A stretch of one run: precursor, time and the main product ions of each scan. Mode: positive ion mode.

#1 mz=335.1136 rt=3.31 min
97.0639,22 105.0345,92 149.0403,30 149.0592,30 150.0628,18
151.1120,21 180.9762,18 197.0140,25 214.9862,19 215.0253,36
225.0672,36 230.0685,100 231.0712,40 249.0456,23 267.0581,29
268.0464,24 285.0625,60 327.1535,24

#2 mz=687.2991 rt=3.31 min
99.0813,6 149.0591,21 181.0636,8 211.0276,8 211.0947,58
212.0972,11 225.0888,7 237.0899,7 251.1083,12 261.1255,8
279.1332,50 280.1470,18 297.1469,100 298.1508,19 315.1599,62
316.1602,7 317.1743,8 478.2082,7

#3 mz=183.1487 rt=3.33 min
93.0671,12 137.1286,14 156.1406,100 159.9707,12 165.0919,14
177.9815,13 183.1456,90

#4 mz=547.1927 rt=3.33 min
171.0374,4 181.0509,9 233.0303,5 233.0470,5 233.0734,13
234.0854,12 308.1467,7 318.0627,5 336.9637,4 337.1064,100
337.1559,4 338.0929,15 340.1541,5 355.2148,4 433.1811,6
459.2304,6 511.2547,4 513.2745,4

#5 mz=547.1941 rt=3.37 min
176.0791,8 181.0490,5 193.1211,5 195.0943,6 233.0774,15
245.0709,8 325.1681,4 327.1002,5 333.1808,5 337.1070,100
337.1523,6 337.2094,5 338.1035,33 339.1102,5 339.1460,6
350.2167,5 366.0178,5 547.2015,5

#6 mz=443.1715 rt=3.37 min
114.0407,5 169.0786,7 174.1056,5 175.1119,5 184.0025,5
206.9802,5 231.1049,6 233.0382,22 233.0793,100 233.9619,5
234.0805,22 283.0357,5 285.1075,5 329.1659,6 339.1167,5
401.1715,5 419.2072,6 441.1952,6

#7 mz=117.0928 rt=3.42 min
89.0608,100

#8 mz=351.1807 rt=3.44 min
203.1298,9 211.1096,8 215.0503,8 235.0539,9 235.0898,45
245.1618,8 257.0280,8 267.0927,14 277.0866,9 286.0595,8
294.1343,8 315.1713,8 317.1248,9 325.1399,8 333.1935,13
349.1471,12 349.1705,27 351.1799,100

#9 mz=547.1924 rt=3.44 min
93.0742,6 149.1289,8 181.0447,5 182.0672,5 233.0811,16
251.1398,5 290.1029,5 319.1475,5 322.1798,7 327.1443,8
335.1117,6 335.1723,13 337.0146,11 337.0996,100 338.1069,13
339.1003,5 440.2112,5 526.3046,8

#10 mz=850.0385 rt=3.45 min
105.0701,7 175.9909,7 243.1319,8 248.9198,8 261.1715,8
299.9286,7 319.9096,7 323.2716,7 357.1475,8 421.2163,8
445.1354,7 543.9581,7 675.9844,13 695.9743,12 807.9238,28
808.0075,100 808.9697,8 809.0146,17

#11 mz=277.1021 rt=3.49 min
85.0663,35 149.0218,100 164.9849,35 180.0114,46 198.0239,37
203.0777,62 208.0429,42 217.1173,43 238.0988,35 240.0691,35
261.1719,47 275.2032,47

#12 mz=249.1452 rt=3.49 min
115.0245,9 163.1027,7 178.1608,11 215.0171,4 229.1140,3
232.1766,6 249.1437,100

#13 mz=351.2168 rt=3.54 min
97.0657,14 100.0682,11 111.0527,20 153.1081,14 163.1481,12
190.1177,23 193.0795,12 195.0982,14 205.1140,12 223.1253,20
227.1829,13 235.1657,12 257.0957,14 283.1100,11 287.1923,12
349.1355,19 349.1986,33 351.2162,100

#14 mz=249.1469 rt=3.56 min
129.0375,10 146.0867,5 177.1508,4 195.0888,8 197.0052,10
211.0535,7 227.1054,8 249.1453,100

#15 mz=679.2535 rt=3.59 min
95.0154,7 95.0841,8 161.0967,8 237.1297,10 313.2112,7
337.1056,66 365.0445,10 365.1298,100 365.2057,8 366.1438,19
367.1060,8 367.1801,10 384.2920,8 389.2056,7 395.1660,8
418.0948,8 475.1339,10 518.2891,8

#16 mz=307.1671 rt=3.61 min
97.0579,57 99.0185,50 108.0340,50 111.0409,48 147.1120,76
157.1028,47 167.0935,51 171.1210,46 173.0926,52 180.0667,52
189.1035,57 231.1430,60 264.1486,45 273.1870,61 289.1787,90
291.1649,100 291.2039,69 305.1414,67

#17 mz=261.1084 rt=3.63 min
105.0552,26 168.1105,21 177.0779,11 179.1456,29 195.0985,20
201.0822,21 201.1301,14 207.1362,14 225.1325,14 244.1567,20
261.1111,100

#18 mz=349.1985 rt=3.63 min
107.0863,18 125.0664,33 125.0974,21 174.0630,19 177.0841,17
211.1342,24 245.1177,20 249.1137,19 251.1282,21 253.0932,18
267.1359,18 275.1617,26 291.1541,18 293.2155,19 304.1603,30
308.2515,26 331.1717,18 349.1991,100

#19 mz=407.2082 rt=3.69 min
146.0951,15 147.0651,14 176.0805,16 178.0938,18 195.0750,13
203.0960,16 205.0974,15 225.0802,17 243.0463,16 251.1282,25
253.0924,19 275.1420,14 290.1632,15 309.0709,14 328.1578,15
339.2259,14 405.1931,31 407.2107,100

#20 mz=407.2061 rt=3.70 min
125.1047,13 149.0009,15 167.0968,21 173.1024,13 175.1110,18
177.1076,13 185.0859,14 198.1633,18 218.1080,17 221.1401,12
233.0482,12 243.1398,15 251.1272,31 252.1130,13 264.0543,19
291.1777,16 337.0925,14 407.2081,100

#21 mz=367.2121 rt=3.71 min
117.0892,18 118.0844,8 151.1056,6 175.1317,7 183.1032,11
185.1688,7 202.0851,8 223.1254,7 265.1234,7 289.0941,6
294.2132,6 333.2182,7 347.1773,10 348.1835,7 349.1741,8
365.1387,100 365.1934,20 365.2256,9

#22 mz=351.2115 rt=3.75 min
125.0977,3 137.0608,3 143.0999,3 151.0410,3 165.1227,3
209.0251,3 209.0609,4 209.1006,3 223.1377,4 229.0602,3
231.1374,3 279.1539,3 283.1793,3 297.2224,3 333.2108,4
349.1623,9 349.2061,8 351.2120,100

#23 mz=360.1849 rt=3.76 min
105.0282,14 143.0625,8 153.0913,12 163.0759,100 171.1029,10
173.0648,10 174.0784,8 177.0849,7 189.0907,9 245.1353,8
263.1693,7 280.2371,6 289.1653,8 309.2068,7 324.1461,7
327.2002,7 327.2218,10 343.1989,21

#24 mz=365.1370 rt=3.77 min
150.1020,42 158.1193,44 165.1326,49 167.1067,40 183.1013,41
189.1247,49 225.1082,88 267.1689,70 273.1838,79 277.1434,53
293.2284,43 324.1833,45 327.1866,50 329.1516,42 349.1738,41
349.2442,52 363.1761,66 363.2082,100

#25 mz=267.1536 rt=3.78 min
106.0378,8 107.0830,16 109.1071,21 179.1383,13 183.1060,14
184.0901,12 197.0760,11 206.0990,15 208.0989,8 211.0928,12
214.8269,10 215.0469,14 231.1389,14 247.0691,13 249.1132,11
250.1530,13 265.1034,13 267.1568,100

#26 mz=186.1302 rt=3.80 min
107.0760,29 121.0938,21 127.0935,44 139.1081,22 139.1625,5
142.0186,35 158.8529,28 163.1196,100 164.1222,17 167.1095,16
170.0636,21 173.0402,10 181.1040,22 181.1198,18

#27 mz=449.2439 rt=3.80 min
137.0993,34 155.1058,28 166.0962,28 187.0830,37 203.1071,34
211.1721,31 223.0714,36 235.0473,34 241.1013,28 245.1149,44
245.1372,100 284.0368,28 291.1261,28 321.1631,28 394.2134,31
411.2173,49 431.2151,43 447.1652,46

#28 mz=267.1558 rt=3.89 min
85.0398,19 135.1226,17 161.1404,15 167.0701,18 173.1402,14
176.1361,10 177.1245,15 179.1497,14 181.1183,17 183.0961,14
191.1025,12 224.1285,16 231.1282,20 233.1982,13 248.1384,16
249.1877,19 250.1540,14 267.1519,100

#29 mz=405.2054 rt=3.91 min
105.0331,35 105.0742,47 163.0662,48 179.1081,35 185.0919,37
190.0992,38 227.1238,71 243.1204,85 244.1138,37 245.1358,71
246.1321,35 269.0722,46 269.1438,84 369.2170,44 371.2282,40
385.2346,100 388.1821,40 403.2420,39

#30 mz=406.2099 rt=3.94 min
123.1203,25 133.0837,24 172.0761,29 181.0483,25 187.0573,23
189.0964,21 207.1059,27 245.1344,46 249.1110,23 269.1377,100
270.1389,32 365.2636,21 371.2043,24 373.2091,34 374.2049,22
387.1954,27 390.2315,24 391.2343,22

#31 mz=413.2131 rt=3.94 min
112.0838,69 135.0884,79 149.0649,62 150.0336,66 153.0566,70
153.0856,67 192.0696,70 192.1164,56 209.1213,80 209.1600,64
312.2298,67 321.2083,63 341.2102,70 373.2242,67 379.2556,71
397.2186,80 411.1254,94 411.1752,100

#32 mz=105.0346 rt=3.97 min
74.9966,3 105.0311,100

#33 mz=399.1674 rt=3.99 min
105.0318,58 149.0607,100 168.0762,26 179.0945,26 189.0705,37
193.0951,49 194.1622,35 199.1120,29 201.0390,33 219.1316,31
234.1183,28 251.1237,27 312.1608,29 313.1356,36 338.0612,26
363.1811,29 380.1960,26 399.1650,38

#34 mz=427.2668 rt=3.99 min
99.0539,12 109.0377,10 125.0915,13 127.1056,10 153.0844,10
165.1031,10 173.0832,14 209.1363,10 217.1337,12 248.1018,12
253.1272,14 266.0969,11 309.1609,17 373.2069,13 393.2224,14
415.1644,11 425.2349,11 427.2672,100

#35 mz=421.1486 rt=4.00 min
131.0888,5 180.9876,8 187.0696,6 217.0785,5 223.1284,8
229.1471,7 242.9915,4 243.0507,4 247.1448,7 260.0872,5
264.1257,4 294.1320,5 305.0741,5 351.2233,4 419.1577,5
419.2163,9 419.2447,10 421.1461,100

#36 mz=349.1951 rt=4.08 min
108.0861,7 135.1204,6 158.1121,6 168.1090,5 176.1463,5
179.0708,6 225.1273,5 242.1307,7 251.0704,8 251.1338,6
259.1130,7 287.1277,7 331.2050,7 333.1731,14 333.2272,6
347.1510,7 347.1899,9 349.1982,100

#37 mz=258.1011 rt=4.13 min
97.0658,9 105.0355,42 106.0418,19 117.0943,37 118.0948,25
160.9771,11 163.0716,98 164.0785,100 165.0808,11 173.0268,7
179.0017,15 197.0139,19 209.0641,13 215.0178,34 239.1281,12
240.1271,40 249.0580,8 258.0984,29

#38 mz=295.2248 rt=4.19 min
95.0854,47 105.0742,26 107.0897,38 109.1050,26 125.0516,27
125.0939,26 133.1039,26 149.0600,33 151.1094,35 163.1100,31
175.1211,27 175.1435,32 231.1654,26 259.2119,27 275.2083,25
277.2084,92 279.1271,46 295.2205,100

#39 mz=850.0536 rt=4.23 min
97.0618,13 147.1144,14 173.0580,13 185.0947,9 195.1097,9
205.1062,11 239.1189,10 245.1373,12 258.9514,10 281.1969,10
299.1719,10 325.2070,10 364.2296,10 655.9871,11 675.9824,30
807.9968,100 809.0106,26 850.0471,65

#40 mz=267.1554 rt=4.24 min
97.0619,7 99.0379,5 135.0812,8 160.1245,4 165.0909,4
183.1021,6 198.1298,5 208.1272,5 210.1199,5 213.1591,5
225.1456,7 249.1531,6 251.0911,6 251.2630,2 255.0630,5
264.9588,4 265.1427,7 267.1537,100

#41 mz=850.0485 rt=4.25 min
97.0642,9 125.0638,8 131.0848,7 218.1264,7 221.1123,10
259.1441,8 303.6712,6 317.1747,7 317.9402,8 325.1688,13
463.2442,7 560.6500,7 563.9303,7 584.3109,8 675.9854,14
807.8915,11 807.9922,100 809.0026,18

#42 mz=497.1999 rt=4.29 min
153.0929,9 175.1279,7 189.1259,11 197.0886,8 259.0912,100
260.0989,22 261.1120,57 262.0811,13 262.1219,12 289.1360,7
302.1135,7 337.1101,16 443.2545,10 445.2928,7 494.2463,7
495.2122,12 495.2447,8 497.1947,41

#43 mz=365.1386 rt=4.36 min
127.0748,62 133.0911,50 165.1043,54 167.0214,55 179.1729,44
181.1107,63 231.1159,46 261.1962,50 299.1990,57 304.2874,48
307.1417,67 331.1799,51 347.1541,57 347.2103,44 356.1480,47
361.1745,40 363.1684,68 363.2336,100

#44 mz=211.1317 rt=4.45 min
81.0404,6 91.0534,7 95.0512,12 105.0179,7 105.0363,32
105.0737,8 109.0680,6 139.0297,6 147.0834,7 149.0223,8
149.0603,100 150.0571,7 157.0994,5 175.1087,20 191.0799,6
193.1201,41 195.1089,6 211.1286,85

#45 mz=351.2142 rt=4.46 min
125.0233,41 152.0902,48 191.1137,70 211.1360,49 215.0119,51
223.0997,48 249.1489,45 277.1713,50 283.0466,47 290.1902,50
293.1179,63 297.2274,67 327.2033,39 331.1663,67 332.2108,52
335.1939,86 349.1796,100 349.2126,89

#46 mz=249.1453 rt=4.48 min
113.0543,15 119.0718,29 121.0604,19 172.0845,17 174.1433,17
176.9784,12 193.0532,18 203.0045,14 207.0499,28 216.1691,10
216.1920,7 227.1284,5 231.0576,18 231.1085,12 236.0883,13
240.0418,17 249.1434,100

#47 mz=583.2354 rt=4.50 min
98.0713,6 159.1194,6 177.0904,7 181.0904,8 184.1184,6
235.1035,6 248.0586,6 267.1576,8 403.0801,7 403.1629,9
451.2111,6 464.1877,8 523.1892,13 523.2198,26 524.1717,6
581.3105,7 581.3719,7 583.2377,100

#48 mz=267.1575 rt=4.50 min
109.0565,71 125.0839,45 139.1054,100 141.0980,69 169.0722,75
170.0845,53 181.1152,36 187.1049,70 216.0635,40 233.1886,51
238.9871,55 241.2400,70 251.1741,94

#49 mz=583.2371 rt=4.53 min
177.0932,11 227.0517,14 261.1211,17 267.1503,15 349.2024,11
369.1697,12 388.1233,11 403.1589,11 463.1619,12 463.2092,13
464.1954,13 504.3016,11 523.2206,19 524.2102,15 566.3170,11
581.3099,15 581.3784,16 583.2411,100

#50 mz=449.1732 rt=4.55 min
160.1019,14 178.0507,13 192.1023,12 194.0465,13 198.0862,13
229.0702,29 233.0788,13 259.1613,12 260.1617,11 307.1694,13
340.1401,12 351.2234,11 411.2473,14 429.2475,21 430.2546,15
441.0866,12 447.2450,41 449.1785,100

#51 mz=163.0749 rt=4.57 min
105.0364,45 163.0748,100

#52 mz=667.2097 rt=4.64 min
102.0702,15 131.0530,16 190.0832,16 251.1416,18 305.1462,17
325.1693,24 335.1999,20 336.1539,17 337.1003,66 338.1073,31
352.1870,21 353.1041,100 354.1104,29 397.1945,18 483.2830,15
590.3325,17 665.3514,25 667.2140,17

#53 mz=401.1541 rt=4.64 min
100.0828,13 106.0405,9 146.0228,12 163.0713,14 207.1391,12
211.1432,9 228.1340,15 241.1416,9 242.1406,10 262.0985,9
265.1136,11 273.1583,9 320.1555,9 381.2375,17 385.2160,12
399.0579,11 399.2374,37 401.1536,100

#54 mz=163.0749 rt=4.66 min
105.0178,12 105.0361,63 134.0965,11 163.0726,100

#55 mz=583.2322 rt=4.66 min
156.1146,15 223.0662,10 223.1666,11 229.1019,11 267.1572,25
268.1632,11 324.1884,13 343.1549,10 347.1277,13 352.1159,11
365.1177,11 368.2016,10 394.1586,10 403.1574,12 413.1189,10
463.1945,13 523.2048,17 583.2358,100

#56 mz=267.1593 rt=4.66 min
95.0397,71 125.0981,85 137.1344,59 155.1087,53 167.0723,54
175.1174,18 191.0607,62 223.1383,72 231.1223,16 238.1373,31
245.0447,47 249.1693,65 251.1666,100 251.1967,66 251.2250,24

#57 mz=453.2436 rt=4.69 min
153.1283,23 195.1082,21 209.1125,32 227.1266,33 232.0644,23
233.0795,100 250.1398,20 265.1447,33 266.1657,24 268.0805,24
325.2508,24 335.2028,21 435.2110,23 435.2400,35 436.8762,21
451.2351,29 451.2604,36 451.3014,24

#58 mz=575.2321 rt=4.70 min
123.0788,12 144.1084,13 261.0858,37 261.1075,63 335.1314,17
335.1816,34 335.2232,12 337.0283,12 337.1058,100 338.1096,35
339.1575,11 353.1020,52 354.1054,15 365.1415,13 366.1342,41
538.3471,14 559.3143,18 573.3143,14

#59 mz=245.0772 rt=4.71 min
95.0845,98 190.1627,68 191.1765,79 209.1185,61 221.0584,31
226.2194,100

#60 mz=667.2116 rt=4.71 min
125.0414,7 169.1030,8 227.1330,10 295.1798,9 323.1814,10
335.1799,32 337.0100,8 337.1030,100 337.2028,7 338.1020,17
351.1749,11 353.0994,89 353.1730,11 354.1117,16 354.2008,18
489.2094,10 550.2236,8 609.2438,10

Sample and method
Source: Homo sapiens
MS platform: maXis
Preparation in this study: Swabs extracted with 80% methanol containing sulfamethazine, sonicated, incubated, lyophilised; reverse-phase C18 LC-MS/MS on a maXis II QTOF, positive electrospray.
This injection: clinical group: deceased; method: reverse phase C18, positive ESI, maXis II; treatment: decomposition of donor body outdoors; material: skin swab; extract: 80% methanol
Project: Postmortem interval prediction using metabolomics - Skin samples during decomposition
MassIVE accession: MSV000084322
